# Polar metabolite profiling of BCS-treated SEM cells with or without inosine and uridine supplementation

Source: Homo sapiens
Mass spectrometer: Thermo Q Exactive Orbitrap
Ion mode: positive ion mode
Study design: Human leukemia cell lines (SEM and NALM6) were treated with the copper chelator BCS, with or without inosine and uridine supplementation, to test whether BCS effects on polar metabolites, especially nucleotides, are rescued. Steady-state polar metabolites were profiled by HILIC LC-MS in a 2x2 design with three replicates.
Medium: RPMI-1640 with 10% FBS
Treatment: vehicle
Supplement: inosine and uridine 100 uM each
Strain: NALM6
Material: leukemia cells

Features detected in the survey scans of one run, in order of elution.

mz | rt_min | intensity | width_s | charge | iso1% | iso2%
249.196 | 0.09 | 1.1e5 | 8 | - | - | -
338.368 | 0.13 | 9.6e4 | 8 | - | - | -
221.096 | 0.13 | 8.3e4 | 12 | - | - | -
73.716 | 0.13 | 7.2e4 | 71 | - | - | -
100.076 | 0.13 | 6.8e4 | 15 | - | - | -
311.179 | 0.15 | 5.8e5 | 15 | - | - | -
421.129 | 0.15 | 1.8e5 | 18 | - | - | -
338.178 | 0.15 | 1.0e5 | 8 | - | - | -
287.090 | 0.15 | 8.7e4 | 26 | - | - | -
341.360 | 0.15 | 7.7e4 | 27 | - | - | -
144.138 | 0.15 | 7.4e4 | 91 | - | - | -
336.105 | 0.17 | 2.0e5 | 17 | - | - | -
752.513 | 0.17 | 8.4e4 | 6 | - | - | -
239.106 | 0.17 | 7.6e4 | 6 | - | - | -
297.289 | 0.17 | 7.2e4 | 11 | - | - | -
85.076 | 0.19 | 2.7e5 | 11 | - | - | -
404.121 | 0.19 | 9.7e4 | 15 | - | - | -
434.334 | 0.19 | 9.1e4 | 6 | - | - | -
128.034 | 0.19 | 8.6e4 | 93 | - | - | -
238.122 | 0.19 | 8.2e4 | 10 | - | - | -
403.232 | 0.19 | 7.6e4 | 18 | - | - | -
272.185 | 0.19 | 6.8e4 | 96 | - | - | -
319.078 | 0.21 | 1.6e5 | 18 | - | - | -
647.514 | 0.21 | 1.3e5 | 102 | - | - | -
682.421 | 0.21 | 8.5e4 | 51 | - | - | -
338.505 | 0.21 | 6.5e4 | 10 | - | - | -
98.071 | 0.23 | 9.7e4 | 27 | - | - | -
153.139 | 0.23 | 8.3e4 | 11 | - | - | -
244.206 | 0.23 | 7.8e4 | 8 | - | - | -
283.078 | 0.25 | 9.1e5 | 26 | - | - | -
195.186 | 0.25 | 1.8e5 | 19 | - | - | -
271.115 | 0.25 | 1.8e5 | 18 | - | - | -
252.101 | 0.25 | 1.2e5 | 20 | - | - | -
241.154 | 0.25 | 9.0e4 | 96 | - | - | -
614.482 | 0.25 | 8.0e4 | 93 | - | - | -
193.122 | 0.25 | 6.4e4 | 51 | - | - | -
223.217 | 0.27 | 1.1e5 | 19 | - | - | -
338.358 | 0.27 | 9.3e4 | 11 | - | - | -
167.154 | 0.29 | 2.2e5 | 14 | - | - | -
139.123 | 0.29 | 2.1e5 | 19 | - | - | -
268.087 | 0.29 | 8.4e4 | 26 | - | - | -
192.138 | 0.29 | 7.4e4 | 90 | - | - | -
522.252 | 0.29 | 5.6e4 | 8 | - | - | -
211.133 | 0.29 | 5.3e4 | 8 | - | - | -
200.128 | 0.31 | 5.9e4 | 7 | - | - | -
437.373 | 0.31 | 5.6e4 | 31 | - | - | -
284.082 | 0.33 | 1.5e5 | 30 | - | - | -
751.408 | 0.33 | 1.1e5 | 31 | - | - | -
127.050 | 0.33 | 7.2e4 | 5 | - | - | -
269.087 | 0.35 | 1.0e5 | 11 | - | - | -
752.404 | 0.35 | 1.0e5 | 36 | - | - | -
115.075 | 0.35 | 6.9e4 | 17 | - | - | -
156.029 | 0.35 | 6.0e4 | 13 | - | - | -
434.311 | 0.37 | 7.4e4 | 34 | - | - | -
299.258 | 0.37 | 5.5e4 | 11 | - | - | -
290.240 | 0.39 | 7.5e4 | 98 | - | - | -
718.573 | 0.39 | 6.2e4 | 11 | - | - | -
156.081 | 0.41 | 2.5e5 | 20 | - | - | -
184.112 | 0.41 | 9.8e4 | 20 | - | - | -
448.363 | 0.41 | 6.6e4 | 37 | - | - | -
331.339 | 0.41 | 6.3e4 | 22 | - | - | -
442.037 | 0.41 | 6.3e4 | 23 | - | - | -
139.075 | 0.41 | 6.3e4 | 32 | - | - | -
366.321 | 0.43 | 5.7e4 | 11 | - | - | -
215.183 | 0.45 | 6.3e4 | 8 | - | - | -
288.253 | 0.45 | 5.3e4 | 11 | - | - | -
537.536 | 0.47 | 7.1e4 | 20 | - | - | -
436.341 | 0.47 | 6.5e4 | 17 | - | - | -
188.176 | 0.47 | 6.2e4 | 64 | - | - | -
358.367 | 0.49 | 5.2e5 | 75 | - | - | -
145.076 | 0.49 | 2.2e5 | 21 | - | - | -
550.510 | 0.51 | 9.2e4 | 83 | - | - | -
154.123 | 0.51 | 6.2e4 | 7 | - | - | -
246.242 | 0.53 | 3.6e5 | 25 | 1 | 19 | -
218.211 | 0.53 | 2.5e5 | 31 | - | - | -
358.201 | 0.53 | 7.4e4 | 13 | - | - | -
415.211 | 0.53 | 7.3e4 | 46 | - | - | -
195.138 | 0.53 | 6.6e4 | 92 | - | - | -
167.081 | 0.53 | 6.5e4 | 20 | - | - | -
621.494 | 0.53 | 6.1e4 | 10 | - | - | -
648.506 | 0.53 | 5.3e4 | 36 | - | - | -
330.336 | 0.55 | 2.4e5 | 44 | - | - | -
384.310 | 0.55 | 6.9e4 | 84 | - | - | -
812.614 | 0.55 | 6.0e4 | 14 | - | - | -
191.053 | 0.55 | 5.9e4 | 14 | - | - | -
71.939 | 0.57 | 9.5e5 | 44 | - | - | -
147.055 | 0.57 | 1.3e5 | 41 | - | - | -
156.077 | 0.57 | 6.7e4 | 22 | - | - | -
90.091 | 0.57 | 6.5e4 | 32 | - | - | -
90.055 | 0.57 | 6.2e4 | 18 | - | - | -
733.555 | 0.57 | 5.2e4 | 28 | - | - | -
263.081 | 0.59 | 1.8e5 | 42 | - | - | -
140.082 | 0.59 | 6.9e4 | 22 | - | - | -
294.227 | 0.59 | 5.4e4 | 35 | - | - | -
175.090 | 0.59 | 4.5e4 | 17 | - | - | -
386.326 | 0.61 | 5.4e4 | 30 | - | - | -
169.122 | 0.61 | 5.0e4 | 17 | - | - | -
359.371 | 0.63 | 1.3e5 | 69 | - | - | -
146.165 | 0.63 | 7.9e4 | 74 | - | - | -
370.279 | 0.63 | 5.8e4 | 12 | - | - | -
